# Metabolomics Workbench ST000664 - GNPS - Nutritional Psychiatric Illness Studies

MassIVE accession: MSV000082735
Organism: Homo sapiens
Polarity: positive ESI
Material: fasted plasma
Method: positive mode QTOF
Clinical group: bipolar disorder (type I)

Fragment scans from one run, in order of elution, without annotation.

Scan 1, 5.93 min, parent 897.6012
mass/charge: 184.074, 703.574, 897.600
I(rel): 20, 100, 20

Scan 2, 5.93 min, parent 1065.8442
mass/charge: 184.072, 542.493, 666.474, 703.573, 704.581, 725.555, 726.560, 1065.840
I(rel): 18, 8, 8, 100, 5, 79, 4, 24

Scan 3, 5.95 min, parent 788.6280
mass/charge: 184.073, 603.532, 647.503, 728.522, 730.541, 788.623
I(rel): 24, 7, 13, 1, 6, 100

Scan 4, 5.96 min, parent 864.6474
mass/charge: 184.073, 806.567
I(rel): 12, 100

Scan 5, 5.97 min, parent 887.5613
mass/charge: 341.305, 627.532, 805.552, 887.557
I(rel): 10, 100, 21, 62

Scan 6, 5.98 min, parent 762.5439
mass/charge: 184.074, 185.078, 621.483, 703.572, 704.574, 762.550
I(rel): 27, 5, 9, 7, 100, 37

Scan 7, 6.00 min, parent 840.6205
mass/charge: 184.074, 782.565, 840.617
I(rel): 12, 100, 15

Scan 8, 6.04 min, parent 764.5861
mass/charge: 184.074, 337.273, 623.503, 706.536
I(rel): 24, 5, 61, 100

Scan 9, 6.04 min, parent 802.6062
mass/charge: 184.072, 219.174, 220.178, 619.466, 743.458, 744.553
I(rel): 20, 11, 5, 32, 32, 100

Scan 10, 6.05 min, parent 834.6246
mass/charge: 184.074, 185.076, 207.998, 565.367, 627.534, 649.478, 649.518, 678.468, 688.487, 689.497, 734.491, 752.576, 776.577, 788.581
I(rel): 83, 7, 8, 5, 5, 5, 9, 7, 5, 79, 5, 5, 100, 6

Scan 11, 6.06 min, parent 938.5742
mass/charge: 184.074, 744.554, 938.582
I(rel): 11, 100, 38

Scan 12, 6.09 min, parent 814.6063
mass/charge: 184.073, 628.534, 629.541, 673.516, 754.531, 756.551
I(rel): 25, 6, 21, 4, 9, 100

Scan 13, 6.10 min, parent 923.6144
mass/charge: 184.072, 729.589, 806.563, 923.622
I(rel): 16, 100, 5, 28

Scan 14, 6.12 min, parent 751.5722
mass/charge: 184.074, 568.502, 692.496, 751.567
I(rel): 2, 19, 26, 100

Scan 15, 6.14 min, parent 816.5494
mass/charge: 184.074, 185.077, 758.562, 806.570, 807.571, 808.573, 809.586
I(rel): 48, 6, 18, 50, 100, 84, 33

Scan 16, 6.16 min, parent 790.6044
mass/charge: 184.074, 369.351, 732.553, 790.597
I(rel): 15, 11, 100, 26

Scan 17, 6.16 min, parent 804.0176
mass/charge: 184.074, 185.074, 621.484, 732.560, 745.468, 745.500, 782.566, 782.615, 783.573, 784.572
I(rel): 85, 6, 8, 6, 4, 7, 79, 6, 100, 40

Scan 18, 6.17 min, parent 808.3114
mass/charge: 125.000, 184.074, 185.077, 186.078, 805.980
I(rel): 6, 100, 42, 16, 11

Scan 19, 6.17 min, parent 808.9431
mass/charge: 125.000, 184.074, 185.077, 186.078, 805.982
I(rel): 7, 100, 41, 17, 10

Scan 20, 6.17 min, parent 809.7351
mass/charge: 184.074, 185.077, 186.078, 806.983
I(rel): 100, 43, 26, 10

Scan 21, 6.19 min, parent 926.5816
mass/charge: 184.074, 732.551, 926.578
I(rel): 10, 100, 26

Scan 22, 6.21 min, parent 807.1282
mass/charge: 125.001, 184.075, 185.077, 804.976
I(rel): 7, 100, 16, 7

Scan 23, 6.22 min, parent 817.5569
mass/charge: 184.074, 758.571, 759.572, 806.571
I(rel): 18, 8, 100, 5

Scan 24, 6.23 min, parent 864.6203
mass/charge: 184.074, 806.570, 864.624
I(rel): 11, 100, 17

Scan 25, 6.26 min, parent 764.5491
mass/charge: 184.073, 579.533, 623.503
I(rel): 4, 36, 100

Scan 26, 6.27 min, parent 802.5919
mass/charge: 124.999, 184.073, 219.172, 220.180, 478.335, 479.339, 496.342, 526.330, 527.331, 758.565, 782.524, 782.572, 785.544, 785.566, 802.584
I(rel): 1, 24, 2, 2, 3, 1, 1, 4, 1, 3, 2, 22, 1, 1, 100

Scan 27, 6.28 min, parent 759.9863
mass/charge: 86.098, 125.001, 184.074, 185.077, 757.140
I(rel): 4, 10, 100, 32, 6

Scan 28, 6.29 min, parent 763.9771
mass/charge: 184.074, 579.536, 623.502
I(rel): 5, 21, 100

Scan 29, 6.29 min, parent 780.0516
mass/charge: 184.074, 185.077, 597.485, 721.480, 758.568, 759.573, 760.575
I(rel): 61, 8, 10, 13, 66, 100, 52

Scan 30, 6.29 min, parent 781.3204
mass/charge: 146.982, 184.074, 185.077, 575.499, 576.500, 597.486, 597.516, 598.485, 621.483, 721.481, 722.479, 745.464, 758.572, 759.569, 760.571, 761.585, 762.564
I(rel): 12, 94, 6, 6, 21, 21, 4, 68, 5, 19, 100, 9, 56, 22, 30, 28, 5

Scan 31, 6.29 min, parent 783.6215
mass/charge: 125.000, 184.074, 184.963, 185.076, 781.062
I(rel): 9, 100, 6, 37, 16

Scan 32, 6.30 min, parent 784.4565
mass/charge: 184.074, 185.077, 186.078, 782.060
I(rel): 100, 43, 18, 8

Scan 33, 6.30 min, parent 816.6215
mass/charge: 184.073, 758.567, 816.618
I(rel): 15, 100, 16

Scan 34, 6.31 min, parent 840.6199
mass/charge: 184.073, 782.567, 840.619
I(rel): 13, 100, 17

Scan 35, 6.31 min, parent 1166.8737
mass/charge: 184.074, 758.568, 759.572, 782.568, 783.571
I(rel): 9, 100, 53, 52, 31

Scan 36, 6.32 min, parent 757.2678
mass/charge: 184.073, 185.076, 755.549
I(rel): 100, 8, 4

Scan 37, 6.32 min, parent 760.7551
mass/charge: 125.000, 184.074, 184.963, 185.076, 186.078, 758.138
I(rel): 9, 100, 5, 53, 36, 17

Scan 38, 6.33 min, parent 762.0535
mass/charge: 124.999, 184.074, 185.076, 186.077, 187.080
I(rel): 4, 100, 41, 33, 5

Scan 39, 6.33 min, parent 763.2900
mass/charge: 125.002, 184.074, 184.095, 185.076, 186.076, 187.082, 188.080, 760.582, 761.124, 761.565
I(rel): 6, 100, 7, 45, 69, 20, 9, 8, 10, 7

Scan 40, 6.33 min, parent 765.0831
mass/charge: 579.532, 580.533, 623.501, 624.506
I(rel): 42, 33, 98, 100

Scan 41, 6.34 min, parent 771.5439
mass/charge: 184.073, 185.076, 580.536, 581.540, 582.544, 754.568, 758.573, 759.571, 760.570, 761.570, 762.574
I(rel): 54, 8, 44, 33, 100, 5, 25, 31, 24, 12, 6

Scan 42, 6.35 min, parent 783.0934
mass/charge: 125.000, 184.074, 185.076
I(rel): 5, 100, 10

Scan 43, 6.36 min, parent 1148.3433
mass/charge: 184.073, 721.483, 758.563, 759.566, 780.548, 781.550, 1148.338
I(rel): 7, 9, 81, 7, 100, 11, 17

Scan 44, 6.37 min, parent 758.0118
mass/charge: 125.000, 184.074, 184.963, 496.339, 756.139
I(rel): 9, 100, 7, 6, 15

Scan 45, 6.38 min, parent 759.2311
mass/charge: 125.000, 184.073, 184.963, 185.076, 757.138
I(rel): 9, 100, 6, 24, 11

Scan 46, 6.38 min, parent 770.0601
mass/charge: 184.073, 579.532, 580.537, 581.541, 752.549, 758.567, 759.568
I(rel): 7, 17, 100, 40, 6, 12, 11

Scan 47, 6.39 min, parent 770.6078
mass/charge: 184.074, 579.534, 580.538, 581.540, 753.551
I(rel): 8, 15, 22, 100, 10

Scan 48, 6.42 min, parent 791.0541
mass/charge: 125.000, 184.073, 502.330, 550.331, 579.531, 605.544, 606.557, 649.521, 650.525, 758.568, 782.568, 791.053
I(rel): 4, 100, 5, 4, 11, 59, 26, 49, 34, 6, 4, 35

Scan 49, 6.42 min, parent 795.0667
mass/charge: 184.074, 185.077, 597.484, 605.543, 747.469, 758.556, 759.576, 771.491, 780.553, 781.564, 782.575, 783.567, 784.585, 785.590, 786.594, 787.574, 787.597, 788.600
I(rel): 67, 10, 12, 13, 14, 8, 25, 9, 31, 24, 22, 13, 100, 60, 76, 13, 24, 14

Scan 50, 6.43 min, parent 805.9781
mass/charge: 184.074, 185.077, 601.516, 623.499, 747.491, 747.569, 784.584, 785.586, 786.590
I(rel): 100, 5, 6, 29, 34, 20, 67, 80, 28

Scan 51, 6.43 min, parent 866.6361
mass/charge: 184.074, 808.584, 866.634
I(rel): 11, 100, 17

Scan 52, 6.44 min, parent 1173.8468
mass/charge: 184.074, 746.568, 758.566, 780.556, 781.563, 782.568, 783.568, 784.585, 785.588, 804.537, 805.551, 806.568, 807.583, 808.579, 809.579, 830.572, 979.631, 1173.831
I(rel): 23, 31, 65, 48, 20, 34, 20, 100, 50, 14, 12, 65, 10, 31, 12, 9, 10, 70

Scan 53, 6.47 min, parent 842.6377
mass/charge: 184.074, 784.582, 842.635
I(rel): 13, 100, 15

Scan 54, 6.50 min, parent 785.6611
mass/charge: 86.098, 125.000, 184.073, 184.851, 184.963, 185.076, 497.342, 783.072
I(rel): 4, 11, 100, 5, 7, 38, 5, 23

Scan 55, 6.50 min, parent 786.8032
mass/charge: 125.000, 184.074, 185.076, 186.078, 784.071
I(rel): 7, 100, 55, 29, 15

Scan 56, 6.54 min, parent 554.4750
mass/charge: 257.212, 264.270, 337.271, 339.287, 519.439, 536.503
I(rel): 16, 7, 15, 7, 100, 8

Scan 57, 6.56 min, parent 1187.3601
mass/charge: 184.073, 747.482, 758.566, 759.566, 766.572, 772.584, 784.581, 785.587, 786.590, 806.566, 807.570, 808.583, 809.592, 1187.348
I(rel): 11, 5, 7, 5, 11, 24, 100, 17, 5, 68, 10, 18, 5, 48

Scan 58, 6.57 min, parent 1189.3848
mass/charge: 184.073, 766.569, 767.570, 784.583, 785.589, 786.588, 788.564, 806.558, 806.592, 807.559, 807.593, 808.578, 809.588, 810.599, 811.604
I(rel): 11, 6, 6, 100, 63, 21, 6, 7, 4, 6, 4, 32, 35, 31, 5

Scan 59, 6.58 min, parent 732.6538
mass/charge: 125.000, 184.074, 185.076, 714.595, 730.256
I(rel): 6, 100, 36, 10, 7

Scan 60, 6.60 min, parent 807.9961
mass/charge: 184.073, 624.505, 748.494
I(rel): 100, 5, 6
